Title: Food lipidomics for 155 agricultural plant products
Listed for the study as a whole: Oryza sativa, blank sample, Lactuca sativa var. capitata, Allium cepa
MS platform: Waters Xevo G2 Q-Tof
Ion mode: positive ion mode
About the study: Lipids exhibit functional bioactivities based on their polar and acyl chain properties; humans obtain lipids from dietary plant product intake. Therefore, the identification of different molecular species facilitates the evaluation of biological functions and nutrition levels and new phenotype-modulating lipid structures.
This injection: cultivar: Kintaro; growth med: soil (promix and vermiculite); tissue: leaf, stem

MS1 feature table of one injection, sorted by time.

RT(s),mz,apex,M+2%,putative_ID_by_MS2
413,906.256,4.1e3,94,
414,1464.976,2.1e3,-,
416,864.628,4.4e4,22,
416,922.682,3.4e3,19,
416,486.761,2.0e3,-,
420,519.511,3.5e3,-,
422,714.648,1.9e3,-,
422,688.481,1.9e3,-,
422,884.708,3.3e3,-,
423,722.662,5.4e3,16,
423,391.282,2.2e3,-,
423,580.462,1.7e3,-,
423,856.519,3.1e3,-,
424,749.622,3.4e3,-,
424,766.646,1.8e4,-,
424,855.516,6.3e3,100,
425,536.430,4.7e3,-,
425,748.609,4.4e3,-,
426,595.477,3.1e3,-,
428,812.651,7.2e4,16,
428,698.582,1.6e4,16,
428,854.688,1.3e4,14,
428,795.625,1.2e4,15,
428,853.678,1.2e4,-,
428,197.081,5.9e3,-,
428,903.524,4.7e3,12,
428,840.684,4.2e3,-,
428,901.523,3.7e3,-,
428,789.448,2.1e3,-,
428,817.602,2.0e3,-,
428,787.458,1.9e3,-,
430,768.662,7.3e3,-,
430,750.630,2.4e3,-,
430,751.632,1.9e3,-,
431,859.532,2.5e3,-,
432,890.721,8.7e4,20,
432,932.762,1.2e4,15,
432,931.747,7.4e3,-,
432,918.752,4.6e3,26,
432,895.676,2.5e3,-,
432,1006.808,2.1e3,-,
432,960.762,1.7e3,-,
437,564.546,1.7e3,-,
438,535.428,1.2e4,-,
438,594.478,6.8e3,12,
438,564.540,2.7e3,-,
439,653.404,1.9e3,-,
439,980.277,5.6e3,91,
439,580.565,2.0e3,-,
439,688.497,1.8e3,-,
441,563.539,6.0e3,-,
441,688.486,1.7e3,-,
442,872.573,2.6e3,-,
442,866.723,4.6e3,-,
447,920.762,4.2e3,-,
449,892.737,1.1e5,20,TG 54:8; C57H94O6 [M+NH4]+
449,784.730,6.6e4,19,
449,934.772,1.1e4,15,
449,933.766,1.0e4,-,C59H101N2O6+
449,873.603,5.6e3,96,
449,749.694,2.1e3,-,
449,688.491,2.0e3,-,
454,704.631,8.5e3,15,
454,1009.823,1.7e3,-,
455,842.720,2.7e3,-,
456,149.931,1.8e3,-,
456,147.933,2.0e3,-,
457,1008.838,2.5e3,-,
457,391.284,2.0e3,-,
458,537.442,1.0e5,9,
458,536.436,9.6e4,-,
458,595.480,3.1e3,-,
458,1181.783,2.9e3,-,
458,1179.785,2.2e3,-,
458,177.164,1.9e3,-,
458,203.180,1.7e3,-,
459,535.429,2.2e4,-,
459,581.434,1.7e4,14,
459,553.439,1.1e4,7,
459,444.376,1.7e3,-,
462,868.738,1.1e5,19,TG 52:6; C55H94O6 [M+NH4]+
462,909.764,1.1e4,-,
462,654.620,4.7e3,8,
462,911.782,4.6e3,-,
462,1055.299,4.6e3,-,
465,894.753,8.6e4,20,C57H100NO6+
465,936.794,9.0e3,25,
465,935.782,9.0e3,-,
466,922.779,2.8e3,-,
470,880.717,4.3e3,-,
470,881.712,2.4e3,-,
470,920.771,1.7e3,-,
471,855.520,2.0e4,108,
471,780.665,4.0e3,-,
471,706.651,2.8e3,-,
471,688.490,2.1e3,-,
471,787.578,1.7e3,-,
473,766.648,7.4e5,17,
473,749.622,1.7e4,-,
473,808.693,1.1e4,-,
473,771.604,7.8e3,-,
473,794.680,5.7e3,-,
473,151.073,2.3e3,-,
473,788.588,1.8e3,-,
478,870.753,7.9e4,19,C55H100NO6+
478,912.793,1.1e4,-,
478,911.782,7.1e3,-,
478,875.711,2.7e3,-,
481,896.769,4.0e4,22,C57H102NO6+
481,937.798,4.6e3,-,
481,939.834,1.9e3,-,
482,938.809,6.4e3,-,
485,1129.318,3.6e3,-,
485,1128.320,3.1e3,-,
485,1131.316,2.2e3,42,
485,754.727,1.9e3,-,
486,852.799,2.4e3,25,
486,658.613,2.0e3,-,
489,391.281,2.0e3,-,
490,682.647,8.0e3,14,
491,808.739,2.0e3,-,
491,1022.889,1.9e3,-,
493,888.793,4.2e3,8,
493,846.752,2.0e4,17,TG 50:3; C53H96O6 [M+NH4]+
493,887.780,3.0e3,-,
496,872.767,3.5e4,21,
496,913.802,3.8e3,-,
497,914.810,6.3e3,-,
497,901.796,1.7e3,-,
500,898.784,1.7e4,26,TG 54:5; C57H100O6 [M+NH4]+
500,940.823,3.5e3,-,
500,796.741,2.3e3,-,
502,939.812,2.6e3,-,
503,672.635,2.4e3,-,
506,924.799,2.0e3,-,
506,822.751,3.4e3,-,
506,704.632,2.1e3,19,
506,537.443,2.0e3,-,
506,409.384,1.9e3,-,
507,1203.331,4.0e3,64,
507,994.855,3.6e3,-,
507,995.856,3.1e3,-,
508,1202.333,2.8e3,-,
509,810.748,1.9e3,-,
509,537.436,1.7e3,-,
511,848.765,1.4e4,-,TG 50:2; C53H98O6 [M+NH4]+
511,889.795,2.0e3,-,
511,853.727,1.7e3,-,
512,890.808,3.2e3,-,
512,782.756,2.1e3,-,
513,850.768,2.4e3,-,
513,924.796,1.9e3,31,
514,875.782,8.3e3,-,
514,916.824,2.9e3,30,
514,537.438,1.7e3,-,
514,409.380,1.7e3,-,
515,874.781,1.2e4,25,TG 52:3; C55H100O6 [M+NH4]+
515,915.810,2.3e3,-,
517,686.640,2.8e3,-,
517,835.712,1.7e3,-,
517,831.715,1.9e3,-,
519,690.615,3.7e3,-,
519,836.766,1.7e3,-,
520,901.801,5.4e3,-,
522,900.797,9.2e3,-,
522,942.837,2.3e3,-,
523,902.808,2.5e3,-,
525,409.382,5.9e3,-,
525,704.631,6.8e3,24,
525,824.782,2.0e3,-,
527,900.810,1.7e3,-,
527,824.769,3.9e3,-,
528,1279.361,2.1e3,-,
528,1276.349,1.7e3,-,
528,1006.847,2.7e3,-,
529,964.812,8.1e3,-,
529,1277.353,2.9e3,-,
529,1005.842,2.1e3,-,
529,825.773,2.5e3,-,
529,1276.360,2.0e3,-,
530,966.817,2.6e3,-,
531,851.789,2.8e3,-,
532,926.820,2.1e3,-,
532,871.571,1.7e3,-,
532,850.785,5.0e3,-,
532,1022.889,2.5e3,-,
535,790.742,4.5e3,-,
537,876.801,8.3e3,-,
538,903.819,2.9e3,16,
539,877.803,4.1e3,-,
540,902.816,4.8e3,-,
540,693.627,1.9e3,-,
540,391.283,2.0e3,-,
540,718.648,3.3e3,-,
540,693.639,2.3e3,-,
541,423.397,2.3e3,-,
542,692.632,4.1e3,-,
543,832.769,1.7e3,-,
543,545.508,8.1e3,-,
544,831.769,1.8e3,-,
550,391.284,1.8e3,-,
551,792.562,3.4e3,-,
551,871.571,1.9e3,-,
551,536.436,1.8e3,-,
551,1353.376,2.0e3,-,
551,1351.382,2.0e3,-,
552,1352.376,2.1e3,-,
553,978.864,3.0e3,-,
557,992.843,2.9e4,29,
557,1034.879,6.8e3,20,
557,1033.871,5.9e3,-,
558,747.608,2.3e3,-,
560,830.714,2.2e3,-,
560,878.811,1.9e3,-,
561,831.721,7.6e3,17,
561,431.351,3.8e3,-,
565,818.775,3.8e3,19,
566,409.381,1.7e3,-,
566,904.833,2.4e3,-,
569,830.772,4.2e3,24,
570,169.134,1.7e3,-,
573,1426.381,1.9e3,-,
573,860.811,2.2e3,-,
574,545.507,6.7e3,-,
574,1425.395,2.2e3,-,
579,871.570,2.1e3,-,
585,1062.910,6.0e3,-,
586,1061.901,4.8e3,-,
587,1020.873,2.4e4,30,
587,1063.914,3.6e3,-,
587,871.570,1.8e3,-,
587,1048.899,1.9e3,-,
593,169.133,1.9e3,-,
598,898.835,4.7e3,46,
600,858.806,2.5e3,-,
614,1049.905,2.3e3,-,
616,1048.899,2.6e3,-,
627,926.867,2.3e3,-,
634,391.284,2.0e3,-,
639,966.895,3.7e3,-,
641,967.897,2.9e3,-,
669,391.284,1.8e3,-,
672,169.135,2.1e3,-,
675,940.898,1.7e3,-,
689,391.283,2.6e3,-,
693,893.540,8.1e3,33,
693,792.558,3.9e3,15,
693,892.537,3.8e3,-,
693,907.520,2.2e3,-,
694,871.569,3.6e3,27,
739,391.284,1.7e3,-,
748,391.283,1.9e3,-,
753,169.134,1.7e3,-,
770,688.489,1.7e3,-,
799,144.982,2.3e3,-,
